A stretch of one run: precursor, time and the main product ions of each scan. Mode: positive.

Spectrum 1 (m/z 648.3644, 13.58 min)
strong (>30%): 648.3643
medium (5-30%): 625.8464
weak (<5%): 379.2171 398.2436 441.2812 469.5034 565.2529 573.6607 593.4865 594.3375 598.8170 616.9821 625.3410 625.9034 631.0948 632.7156 636.8142 638.8975 642.8735 645.1664 646.1100 646.1998

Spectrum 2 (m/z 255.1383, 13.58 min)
strong (>30%): 255.1358
medium (5-30%): 81.0712 219.2100 222.9495 222.9697 228.9560 236.9467
weak (<5%): 80.9488 160.9141 208.9038 219.1420 220.9715 222.9080 222.9910 223.9324 236.9118 238.2475

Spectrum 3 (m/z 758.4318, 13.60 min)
strong (>30%): 758.4288
medium (5-30%): 754.5706
weak (<5%): 56.0568 133.0882 434.7735 467.7356 527.5424 671.9849 724.8640 734.0306 746.3073 751.7750 752.4030 752.8010 753.0388 754.6860 754.8002 755.0916 755.5101 756.2371 756.4240 756.6494

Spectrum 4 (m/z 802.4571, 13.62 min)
strong (>30%): 802.4529
medium (5-30%): 444.5197 714.1790 790.0060 794.1417 795.4057 795.9847 796.5047 798.9351 799.1120 799.3558 799.6874 799.7231 800.1138 800.2253 800.3199 800.4823 800.7704 800.8271
weak (<5%): 579.2346 799.4683 800.3958

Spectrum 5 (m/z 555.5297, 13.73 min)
strong (>30%): 282.2610 555.5296
medium (5-30%): 256.2634 281.2625
weak (<5%): 283.2626

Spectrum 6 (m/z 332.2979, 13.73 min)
strong (>30%): 282.2608 332.2988
medium (5-30%): 57.0679 88.0739 132.0844 256.2640 274.2756
weak (<5%): 58.0643 71.0857 100.1135 102.0909 114.0736 243.0294 300.2634 314.2913 322.7203

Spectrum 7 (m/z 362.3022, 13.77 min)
strong (>30%): 256.2643 282.2602 300.2784 344.2977
medium (5-30%): 71.0850 82.9437 102.0814 104.9489 114.0697 172.1153 198.1525 318.2900 319.1575 326.2857 345.3056
weak (<5%): 57.0682 70.0635 88.0747 102.0900 257.2720 282.2202 299.2736

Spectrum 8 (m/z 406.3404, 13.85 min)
strong (>30%): 256.2643 300.2899 344.3105
medium (5-30%): 70.0624 89.0616 103.0738 136.0602 191.1267 212.2350 282.2593 301.2929 312.0845 362.3236 388.2788 388.3132 389.0044 389.3259 393.1752
weak (<5%): 192.1335 253.1548 345.2357 345.2993

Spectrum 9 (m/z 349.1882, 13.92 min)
strong (>30%): 57.0320 155.1452 239.1308 243.0857 267.9469 271.1533 299.1577 316.1564 317.1576
medium (5-30%): 116.9835 185.1299 205.0308 221.0859 240.1219 247.1144 255.1556 284.9583 299.2541 300.0774 305.1593 312.9074 331.1537

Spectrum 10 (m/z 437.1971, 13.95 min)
strong (>30%): 437.1958
weak (<5%): 164.8872 177.1096 239.2711 370.9861 373.0227 373.3115 375.4533 394.2357 400.9141 404.8104 404.9627 419.2365 420.2353 421.7990 421.8512 422.2244

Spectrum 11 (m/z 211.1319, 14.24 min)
strong (>30%): 71.0506 71.0836 84.9607 95.0841 105.0662 109.1003 146.9599 178.9608 201.0584 208.1011
medium (5-30%): 55.0142 64.9767 68.9813 84.9826 141.8194 145.0458 160.9751 179.0294 192.9520

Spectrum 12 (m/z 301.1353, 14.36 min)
strong (>30%): 57.0686 84.9595 127.0076 133.1001 173.0138
medium (5-30%): 69.0713 82.9449 123.9672 200.1472 202.9813 213.0905 233.1192 236.9185 238.9287 240.2311 251.9502 255.1272 262.0885 265.1124 268.9511 269.1288 301.1328

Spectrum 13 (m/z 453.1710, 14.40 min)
strong (>30%): 453.1704
medium (5-30%): 59.0675 69.0330 71.0839 89.0600 124.9931 133.0858 160.0935 186.2197 213.1506 214.2571 289.0790 295.1043 351.1644 407.2233 421.2272 436.2291
weak (<5%): 183.9919 259.0648 310.6677 319.0918 407.3282

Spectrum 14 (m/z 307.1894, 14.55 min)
strong (>30%): 160.9936 307.1897
medium (5-30%): 57.0686 59.0483 84.9580 105.0346 114.1322 125.0643 149.0586 150.0665 181.0918 205.0190 229.1999 238.8487 256.9228 260.9579 265.1694
weak (<5%): 162.0367 183.1163 197.0858 229.0691 256.9493

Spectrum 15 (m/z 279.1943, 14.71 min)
strong (>30%): 223.0763 279.1965
medium (5-30%): 80.9483 84.9583 149.0228 162.9705 166.1207 189.0270 198.9567 210.9059 214.9158 215.9741 221.1323 228.9577 234.1617 235.1675
weak (<5%): 109.0638 170.9847 194.0684 212.9892 229.1143 233.0555

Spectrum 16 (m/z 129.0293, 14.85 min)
strong (>30%): 129.0311
medium (5-30%): 62.9845 97.0058 104.0765 109.0254 116.9877
weak (<5%): 79.0137 83.0844 85.0105 95.0063 100.9304 117.9854

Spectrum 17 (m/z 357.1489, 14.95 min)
strong (>30%): 357.1481
medium (5-30%): 153.1246 183.0278 200.1141 293.1969 294.1045 296.0291 309.2072 325.1681 346.8614
weak (<5%): 70.0636 71.0826 137.0232 245.0217 260.8967 265.2185 293.1774 307.1560 325.1198 325.1951 339.1210 339.2259

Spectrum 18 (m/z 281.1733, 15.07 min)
strong (>30%): 57.0682 71.0869 84.9595 137.0942 179.1105 216.9753 230.9546 249.1012 249.1820 281.1697
medium (5-30%): 81.0686 81.0808 82.9448 95.0846 99.0422 103.0730 133.0642 148.1219 216.9195 225.1048 225.1838 245.1284

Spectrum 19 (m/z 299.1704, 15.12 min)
strong (>30%): 183.0925 211.0876
medium (5-30%): 184.0903 210.0792 229.0986 253.1341 256.1168 271.1458
weak (<5%): 212.0887 225.1361 281.2114

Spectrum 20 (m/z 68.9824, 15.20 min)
strong (>30%): 64.7639

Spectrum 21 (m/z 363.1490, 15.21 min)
strong (>30%): 317.1429
medium (5-30%): 318.1429

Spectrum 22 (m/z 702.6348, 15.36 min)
strong (>30%): 332.3318 333.3355
medium (5-30%): 334.3391
weak (<5%): 91.0524 240.2696 335.3412

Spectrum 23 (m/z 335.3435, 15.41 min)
strong (>30%): 335.3422
medium (5-30%): 58.0642 59.0676 91.0537 92.0569 242.2765
weak (<5%): 93.0592 217.1185 239.1286 240.2628 241.2754 243.2800 271.0690

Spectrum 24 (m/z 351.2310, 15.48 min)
strong (>30%): 59.0461 83.0582 107.0843 126.0985 131.0720 150.1336 189.9030 226.8894 241.1980 267.0917 289.2565 319.1087 319.1432 320.2022
medium (5-30%): 170.1496 198.8998 246.8787 267.1212 296.7083
weak (<5%): 320.2484

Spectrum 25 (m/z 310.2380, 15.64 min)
strong (>30%): 310.2350
medium (5-30%): 82.0732 114.0856 245.9007 265.1526 274.1853
weak (<5%): 59.0489 149.0224 178.0871 274.0217 278.9633 308.1364

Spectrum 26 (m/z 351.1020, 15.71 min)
strong (>30%): 82.0729 89.0602 100.1136 111.1141 123.0831 176.1171 219.2050 259.9375 332.9580
medium (5-30%): 59.0108 82.1040 94.0737 181.0999 212.0246 231.0445 260.8813 291.1131 292.8427
weak (<5%): 123.1302 333.0583

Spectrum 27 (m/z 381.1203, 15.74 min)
strong (>30%): 364.7592 365.2597 381.1215
medium (5-30%): 87.0417 91.0524 99.0283 151.1467 286.1890 323.2030 333.0466 348.9031 349.0076 349.1361 365.7618 366.2642 372.2622
weak (<5%): 331.1843 349.1930 349.2646 363.1107 363.7185 366.7274

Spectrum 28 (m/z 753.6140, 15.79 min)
strong (>30%): 753.6117
medium (5-30%): 301.1420 475.4613 660.1145
weak (<5%): 302.1401 476.3044 476.4713 567.3428 571.4637 600.3972 704.7849 732.4483 739.2518 747.7579 747.7944

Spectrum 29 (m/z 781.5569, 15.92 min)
strong (>30%): 781.5552
weak (<5%): 184.0748 247.1553 598.4874 602.2730 709.9927 722.4858 732.5690 734.5560 752.2401 754.7179 756.5256 772.5215 776.8116 777.2241 778.9503

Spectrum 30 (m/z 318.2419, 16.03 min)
strong (>30%): 318.2416
medium (5-30%): 122.0795 155.1430 191.1079 256.2661 256.9966 259.0756 262.8784 274.2772 299.8971
weak (<5%): 85.1002 111.0822 135.1133 191.1543 194.9935 196.9693 214.9131 256.2308 270.2815 287.0085 291.1579 293.1758

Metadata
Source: Mus musculus
MS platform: 6545 Q-TOF LC/MS
Health: healthy
Material: bronchoalveolar lavage fluid
Treatment: untreated control
Latitude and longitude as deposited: 40.00 N, 83.02 W
Extract: chloroform-methanol-water (1:3:1)
Title: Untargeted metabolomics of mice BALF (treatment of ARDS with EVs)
